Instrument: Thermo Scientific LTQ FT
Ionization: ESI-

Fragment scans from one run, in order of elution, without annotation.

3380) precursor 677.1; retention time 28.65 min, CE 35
609.1(100)
610.2(7)
631.0(1)

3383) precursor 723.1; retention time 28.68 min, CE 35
609.1(6)
652.8(1)
674.9(1)
676.1(6)
676.7(100)

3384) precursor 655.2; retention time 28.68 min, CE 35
200.2(2)
348.8(2)
405.0(5)
433.0(2)
434.5(2)
440.7(3)
466.7(3)
519.7(2)
564.1(3)
565.1(3)
585.6(6)
586.6(4)
587.6(4)
593.1(4)
595.0(5)
596.0(16)
596.9(5)
597.9(4)
598.8(3)
601.3(7)
607.1(5)
607.9(12)
608.9(9)
618.9(7)
633.0(100)
634.0(31)
634.9(12)
637.3(3)

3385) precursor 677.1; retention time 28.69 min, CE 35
609.1(100)
610.1(9)
631.1(2)

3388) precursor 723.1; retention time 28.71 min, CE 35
609.1(7)
654.0(3)
675.0(2)
676.7(100)
677.5(1)

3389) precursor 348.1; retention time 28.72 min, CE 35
207.0(99)
208.1(3)
278.8(4)
290.9(28)
304.0(100)
304.9(6)
321.0(1)

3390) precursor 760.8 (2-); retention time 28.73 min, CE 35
714.6(24)
715.3(10)
737.7(100)

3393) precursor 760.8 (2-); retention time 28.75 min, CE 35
714.8(39)
737.6(100)

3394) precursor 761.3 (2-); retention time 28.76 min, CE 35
714.9(37)
737.7(100)
738.7(1)

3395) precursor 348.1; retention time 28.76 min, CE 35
207.0(100)
208.1(4)
278.9(3)
290.8(30)
304.0(98)
305.1(6)

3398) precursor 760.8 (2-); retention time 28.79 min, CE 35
714.8(42)
737.6(100)

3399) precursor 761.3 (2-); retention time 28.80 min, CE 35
714.6(22)
715.3(18)
737.7(100)
738.7(7)

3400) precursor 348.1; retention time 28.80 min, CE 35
207.0(99)
208.1(5)
278.9(3)
280.9(2)
290.9(30)
304.0(100)
305.2(7)

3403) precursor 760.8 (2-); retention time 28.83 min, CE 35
714.8(38)
737.7(100)

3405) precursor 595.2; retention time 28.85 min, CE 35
207.0(9)
257.2(1)
304.3(4)
305.0(3)
306.0(2)
338.8(1)
344.7(2)
345.3(3)
357.1(49)
358.2(10)
369.0(100)
370.2(10)
386.6(30)
387.3(1)
387.9(4)
451.9(2)
452.8(3)
454.8(2)
501.1(2)
514.8(2)
524.9(5)
525.6(4)
526.9(13)
535.0(14)
536.1(6)
548.1(9)
548.8(5)
549.8(3)

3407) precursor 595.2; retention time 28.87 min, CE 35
207.0(6)
271.0(3)
286.8(1)
304.2(2)
305.2(1)
306.0(1)
357.2(52)
358.2(8)
369.1(100)
370.1(22)
386.6(42)
387.8(6)
431.1(3)
451.9(3)
452.9(2)
465.2(1)
524.9(3)
525.8(2)
526.8(13)
527.8(5)
530.7(2)
533.8(1)
534.9(12)
536.0(5)
547.7(10)
548.7(10)
549.6(4)
550.5(2)

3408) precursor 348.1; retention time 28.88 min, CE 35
207.0(96)
208.1(5)
279.0(2)
290.9(27)
292.0(1)
304.0(100)
305.1(8)
320.8(2)

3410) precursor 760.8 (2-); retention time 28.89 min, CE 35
552.8(2)
714.8(41)
737.7(100)

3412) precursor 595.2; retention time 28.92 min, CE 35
207.0(10)
208.0(2)
271.1(2)
304.2(2)
305.1(3)
345.3(2)
357.1(41)
358.1(7)
369.0(100)
370.1(20)
386.1(6)
386.8(33)
387.9(4)
432.6(2)
451.9(3)
452.9(4)
524.8(3)
526.0(3)
526.8(12)
534.9(13)
535.8(4)
547.9(11)
548.8(8)
550.0(2)
559.1(2)
576.0(2)
577.5(2)
586.7(2)

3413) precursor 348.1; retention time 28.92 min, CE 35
206.9(95)
208.0(3)
278.8(3)
290.8(25)
304.0(100)
305.0(3)

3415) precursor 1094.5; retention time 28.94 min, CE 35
1046.5(2)
1048.2(100)

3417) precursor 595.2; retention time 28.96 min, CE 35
207.0(8)
304.1(5)
306.1(2)
347.0(4)
357.0(56)
358.2(15)
369.0(100)
370.1(31)
386.6(38)
387.8(6)
449.3(2)
451.9(9)
474.9(2)
525.1(3)
526.0(6)
526.8(27)
527.8(4)
528.6(2)
533.4(2)
535.1(14)
536.1(7)
547.0(2)
548.0(8)
548.7(7)
549.9(8)
551.1(2)
570.4(2)
571.9(2)

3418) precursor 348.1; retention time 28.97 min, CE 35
206.9(100)
208.0(3)
279.0(4)
290.9(26)
304.0(100)
305.0(5)
320.8(1)

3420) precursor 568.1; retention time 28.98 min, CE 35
161.1(2)
207.0(17)
218.9(3)
304.1(16)
341.0(4)
345.0(1)
347.8(100)
348.8(6)
358.9(2)
364.9(1)
403.9(1)
405.1(2)
406.1(1)
432.0(2)
459.8(2)
498.1(5)
498.9(5)
499.9(5)
500.7(5)
501.4(1)
509.0(1)
519.9(4)
521.1(25)
522.2(16)
523.3(12)
524.6(2)
530.6(1)
549.2(2)

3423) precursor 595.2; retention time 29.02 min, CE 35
207.0(13)
208.7(5)
304.0(9)
305.0(6)
345.3(11)
346.4(8)
357.1(44)
369.1(100)
370.1(23)
386.6(44)
387.5(5)
418.6(6)
451.0(3)
452.6(17)
460.2(4)
525.7(14)
526.8(31)
527.9(9)
533.9(4)
535.9(7)
547.8(20)
549.0(26)
550.0(6)
552.2(4)
565.8(4)
571.2(4)
575.1(5)
577.0(4)

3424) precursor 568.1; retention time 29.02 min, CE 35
206.9(18)
218.9(1)
304.1(20)
325.0(2)
341.0(2)
347.9(100)
349.2(2)
370.2(3)
386.2(1)
402.1(1)
415.7(1)
431.8(2)
462.6(1)
475.2(2)
482.0(1)
482.7(2)
498.2(7)
499.3(2)
500.4(4)
505.1(2)
508.1(3)
508.9(3)
511.0(2)
520.9(20)
522.1(17)
523.0(7)
532.7(1)
537.7(2)

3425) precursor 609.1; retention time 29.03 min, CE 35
229.1(2)
255.0(3)
256.9(1)
271.0(4)
298.9(7)
300.2(26)
301.0(100)
302.0(16)
343.0(10)
344.0(2)
355.1(2)
387.0(2)
387.9(4)
484.0(3)
493.0(3)
519.2(2)
524.8(3)
539.9(5)
540.8(4)
541.7(2)
561.9(12)
562.9(10)
564.1(11)
565.2(6)
589.2(2)
590.5(1)
591.3(3)
593.3(2)

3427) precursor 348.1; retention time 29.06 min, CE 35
207.0(97)
208.1(3)
278.9(3)
280.9(1)
290.8(26)
304.0(100)
305.1(5)

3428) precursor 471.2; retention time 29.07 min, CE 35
207.0(1)
219.1(2)
263.0(100)
264.1(12)
287.1(2)
305.0(4)
308.9(3)
364.3(2)
364.9(3)
402.7(3)
412.8(1)
424.8(78)
425.8(9)
426.8(3)
453.0(2)

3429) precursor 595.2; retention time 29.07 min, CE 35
207.1(19)
208.1(24)
304.2(32)
305.2(17)
345.2(12)
346.3(11)
357.4(30)
369.0(100)
370.3(15)
386.6(63)
387.5(16)
389.4(18)
433.1(22)
452.9(19)
458.8(12)
475.1(12)
526.0(31)
526.8(46)
527.9(40)
528.8(21)
535.1(31)
536.2(27)
547.7(18)
548.4(17)
549.3(38)
563.0(15)
571.4(12)
575.2(16)

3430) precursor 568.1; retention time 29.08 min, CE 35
207.0(24)
219.0(2)
304.1(11)
322.8(2)
347.8(100)
348.9(5)
404.3(3)
416.7(2)
418.9(1)
430.4(2)
432.6(3)
484.0(4)
484.9(2)
489.2(2)
498.7(5)
500.5(8)
505.0(1)
505.9(2)
507.9(2)
511.5(1)
521.0(24)
522.1(10)
523.4(5)
526.0(1)
548.5(1)
549.3(1)
550.4(2)
560.3(2)

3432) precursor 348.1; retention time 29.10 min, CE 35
207.0(98)
208.1(6)
278.9(3)
290.9(29)
304.0(100)
305.0(8)
321.0(1)

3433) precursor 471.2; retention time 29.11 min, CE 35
207.0(1)
219.1(2)
263.0(100)
264.1(15)
287.1(1)
304.4(1)
305.1(6)
306.0(2)
308.6(4)
309.4(1)
364.1(3)
364.8(2)
424.8(91)
425.8(11)
427.0(2)

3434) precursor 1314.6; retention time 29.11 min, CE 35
1266.3(100)
1267.3(60)
1268.4(53)

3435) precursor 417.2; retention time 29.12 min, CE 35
207.0(100)
208.1(13)
209.1(3)
255.1(1)
274.9(20)
275.9(2)
304.0(95)
305.1(17)
306.2(4)
347.8(67)
348.9(75)
349.9(8)
370.0(5)
370.7(4)
372.1(2)
372.9(4)
380.1(1)

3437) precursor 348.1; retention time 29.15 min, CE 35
207.0(94)
208.1(3)
278.9(3)
290.9(27)
304.0(100)
305.0(4)
321.0(1)

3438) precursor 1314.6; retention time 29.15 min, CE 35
1266.3(100)
1267.3(67)
1268.3(92)

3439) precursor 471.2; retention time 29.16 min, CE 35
206.8(1)
219.1(2)
263.0(100)
264.0(11)
287.0(1)
305.0(5)
308.9(4)
364.7(5)
424.8(90)
426.0(5)
426.9(2)

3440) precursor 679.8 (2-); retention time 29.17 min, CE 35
610.0(1)
631.8(2)
632.8(2)
633.7(2)
655.7(21)
656.7(100)
657.8(3)
658.8(2)
660.8(1)
662.2(2)
1106.4(1)
1107.6(1)
1136.3(3)
1137.1(3)
1266.3(3)
1267.2(4)
1268.3(32)
1269.3(20)
1313.1(1)
1314.0(2)
1315.1(2)

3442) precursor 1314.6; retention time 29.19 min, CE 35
1266.3(44)
1267.6(43)
1268.4(100)

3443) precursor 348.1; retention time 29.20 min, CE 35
207.0(100)
208.0(4)
278.9(2)
290.8(25)
304.0(95)
305.0(6)

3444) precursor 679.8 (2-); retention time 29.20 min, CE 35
610.7(1)
612.9(1)
655.5(6)
656.6(100)
657.7(4)
659.0(1)
660.5(1)
1106.4(3)
1136.2(4)
1137.2(2)
1266.2(1)
1267.3(3)
1268.3(34)
1269.3(20)
1314.1(6)
1315.0(1)

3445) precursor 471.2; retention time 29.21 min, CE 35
207.0(2)
218.9(2)
263.0(100)
264.0(15)
287.2(1)
305.1(8)
308.8(5)
364.6(7)
424.8(79)
425.8(11)

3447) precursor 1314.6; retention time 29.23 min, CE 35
1266.3(11)
1267.7(22)
1268.4(100)

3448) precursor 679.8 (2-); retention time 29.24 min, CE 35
631.9(1)
632.9(1)
656.1(16)
656.7(100)
657.7(2)
658.6(3)
659.4(2)
1106.3(2)
1107.4(1)
1136.2(5)
1137.1(2)
1268.3(38)
1269.4(22)
1314.0(6)
1315.1(4)

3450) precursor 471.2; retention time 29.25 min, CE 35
207.0(2)
219.1(2)
263.0(100)
264.2(12)
287.2(2)
305.0(6)
308.7(4)
364.7(6)
424.8(94)
425.9(10)
426.9(1)

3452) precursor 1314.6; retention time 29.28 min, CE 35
1266.3(3)
1268.3(100)

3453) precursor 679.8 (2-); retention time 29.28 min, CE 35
633.0(1)
634.0(1)
656.6(100)
657.7(3)
658.5(2)
659.8(1)
660.8(1)
974.3(1)
1106.3(1)
1107.4(1)
1136.4(3)
1137.3(2)
1268.3(31)
1269.3(13)
1314.2(7)
1315.0(1)

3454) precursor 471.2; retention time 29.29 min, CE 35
207.0(1)
219.1(2)
263.1(100)
264.2(12)
305.1(6)
306.0(1)
309.0(4)
334.9(1)
364.6(4)
403.0(1)
424.9(87)
425.8(12)

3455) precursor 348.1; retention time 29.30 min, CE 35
207.0(90)
208.1(7)
279.1(3)
290.9(27)
304.1(100)
305.2(8)
320.9(1)

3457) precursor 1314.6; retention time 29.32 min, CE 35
1268.2(100)
